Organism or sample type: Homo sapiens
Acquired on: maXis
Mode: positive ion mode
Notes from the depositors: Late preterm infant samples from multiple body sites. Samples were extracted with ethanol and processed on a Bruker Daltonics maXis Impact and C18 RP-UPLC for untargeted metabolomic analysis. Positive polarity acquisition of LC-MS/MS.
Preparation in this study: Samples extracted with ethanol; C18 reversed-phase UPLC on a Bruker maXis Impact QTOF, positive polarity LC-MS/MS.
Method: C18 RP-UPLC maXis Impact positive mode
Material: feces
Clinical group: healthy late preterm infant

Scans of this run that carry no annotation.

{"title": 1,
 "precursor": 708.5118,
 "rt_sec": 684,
 "msms": [[365.1368, 10000], [366.1390, 2214], [367.1461, 327], [439.2092, 537], [495.2678, 2325], [496.2712, 1032], [551.3306, 3535], [552.3364, 1737], [607.3953, 5381], [608.3974, 1307], [663.3690, 383], [663.4543, 3577], [664.4618, 1272]]}

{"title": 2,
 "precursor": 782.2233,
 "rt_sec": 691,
 "msms": [[99.0796, 3428], [117.0906, 10000], [175.1334, 7769], [186.1233, 9155], [380.2455, 7417], [389.2552, 4812], [409.2647, 4297], [438.2863, 8755], [447.2922, 8452], [467.3139, 6973], [496.3330, 6738], [496.8315, 4836], [505.3325, 6831], [525.3492, 5425], [525.8541, 4014], [554.3730, 5425], [554.8771, 4436], [563.3716, 4482], [612.4185, 4624], [621.4202, 6548], [679.4629, 7676], [737.5084, 8779]]}

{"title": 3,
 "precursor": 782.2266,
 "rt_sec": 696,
 "msms": [[99.0801, 3826], [117.0922, 6885], [157.1040, 3853], [157.1238, 6333], [175.1345, 6172], [186.1229, 6572], [244.1663, 4089], [409.2742, 4749], [438.2849, 5938], [438.7867, 4275], [447.2952, 4880], [467.3087, 10000], [496.3318, 3879], [496.8296, 5146], [505.3344, 3904], [525.3533, 8574], [554.3646, 3826], [612.4213, 4512], [621.4104, 4590], [679.4551, 4934], [737.5034, 6675], [738.5051, 4038]]}

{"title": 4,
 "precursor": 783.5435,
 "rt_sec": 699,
 "msms": [[186.1221, 643], [233.1740, 771], [351.2292, 782], [380.2512, 713], [380.7466, 787], [409.2677, 1356], [438.2886, 1005], [447.2897, 750], [467.3159, 930], [467.8110, 824], [496.8302, 1212], [505.3342, 664], [525.3495, 1409], [554.3692, 702], [554.8670, 707], [563.3867, 590], [583.3904, 877], [621.4199, 697], [679.4527, 612], [680.4653, 579], [737.5023, 941], [783.5417, 10000]]}

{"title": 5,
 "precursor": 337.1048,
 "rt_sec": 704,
 "msms": [[81.0688, 822], [95.0844, 771], [115.9619, 489], [143.0008, 740], [154.9994, 515], [155.0178, 721], [161.9826, 602], [169.0119, 552], [173.0114, 489], [177.0184, 496], [189.0040, 985], [335.1781, 1543], [337.1058, 10000]]}

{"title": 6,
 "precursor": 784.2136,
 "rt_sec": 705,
 "msms": [[117.0906, 1082], [157.1221, 740], [175.1324, 776], [186.1234, 790], [351.2228, 735], [389.2533, 1233], [409.2707, 1142], [438.2900, 1893], [438.7895, 928], [447.2924, 823], [467.3090, 1466], [496.3293, 1635], [496.8311, 1167], [505.3371, 695], [525.3572, 1278], [525.8507, 690], [554.3733, 951], [563.3793, 671], [621.4207, 705], [679.4596, 812], [737.5009, 665], [784.2132, 10000]]}

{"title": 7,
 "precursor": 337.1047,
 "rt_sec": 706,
 "msms": [[116.9846, 947], [140.9839, 535], [142.9984, 685], [144.0103, 535], [154.9975, 522], [176.9851, 568], [185.0076, 490], [189.0067, 999], [218.0070, 490], [335.1851, 2219], [337.1050, 10000]]}

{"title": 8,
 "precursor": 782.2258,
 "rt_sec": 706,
 "msms": [[117.0905, 10000], [157.1222, 4338], [186.1251, 5889], [215.1443, 4211], [380.2477, 4451], [389.2524, 4731], [409.2707, 5112], [438.2892, 5791], [438.7918, 4788], [447.2911, 5874], [467.3085, 9351], [467.8161, 5464], [496.3294, 4563], [505.3335, 4971], [525.3509, 5928], [525.8553, 4099], [554.3711, 5195], [563.3748, 5801], [583.3973, 4436], [621.4230, 4832], [679.4608, 6196], [737.5101, 7241]]}

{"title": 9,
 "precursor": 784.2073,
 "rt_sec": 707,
 "msms": [[117.0910, 1008], [175.1319, 572], [380.2467, 885], [389.2520, 815], [409.2684, 1277], [438.2880, 1395], [438.7897, 788], [447.2952, 1099], [467.3107, 1429], [467.8088, 658], [496.3336, 1109], [496.8306, 899], [505.3329, 504], [525.3531, 1168], [525.8586, 549], [554.3754, 801], [563.3790, 483], [583.3906, 513], [621.4182, 778], [679.4638, 687], [737.5042, 704], [784.2117, 10000]]}

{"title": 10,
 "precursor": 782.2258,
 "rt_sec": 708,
 "msms": [[117.0907, 6748], [157.1039, 5166], [175.1321, 6885], [186.1236, 5879], [233.1737, 7529], [380.2472, 6226], [389.2499, 4138], [409.2628, 7373], [409.7686, 5200], [438.2880, 8574], [447.2928, 6538], [467.3108, 10000], [496.3308, 10000], [505.3359, 8750], [525.3494, 8154], [525.8531, 5078], [554.3738, 8120], [563.3749, 5498], [583.3948, 5845], [621.4181, 5791], [679.4605, 6748], [737.5037, 7686]]}

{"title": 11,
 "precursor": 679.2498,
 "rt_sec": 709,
 "msms": [[283.2672, 305], [337.1047, 5503], [338.1046, 1068], [339.2931, 326], [365.1359, 10000], [366.1389, 2751], [367.1500, 318]]}

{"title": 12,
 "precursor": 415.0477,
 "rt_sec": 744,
 "msms": [[105.0334, 2910], [106.0382, 316], [149.0589, 10000], [150.0602, 720], [150.9840, 1193], [168.9939, 792], [176.9993, 360], [194.9756, 438], [195.0099, 739], [212.9837, 1118], [220.9926, 329], [230.9933, 895], [238.9971, 1277], [257.0099, 385], [265.0165, 604], [283.0249, 1871]]}

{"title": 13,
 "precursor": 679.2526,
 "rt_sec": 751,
 "msms": [[337.1036, 4807], [338.1095, 824], [365.1358, 10000], [366.1401, 1732]]}
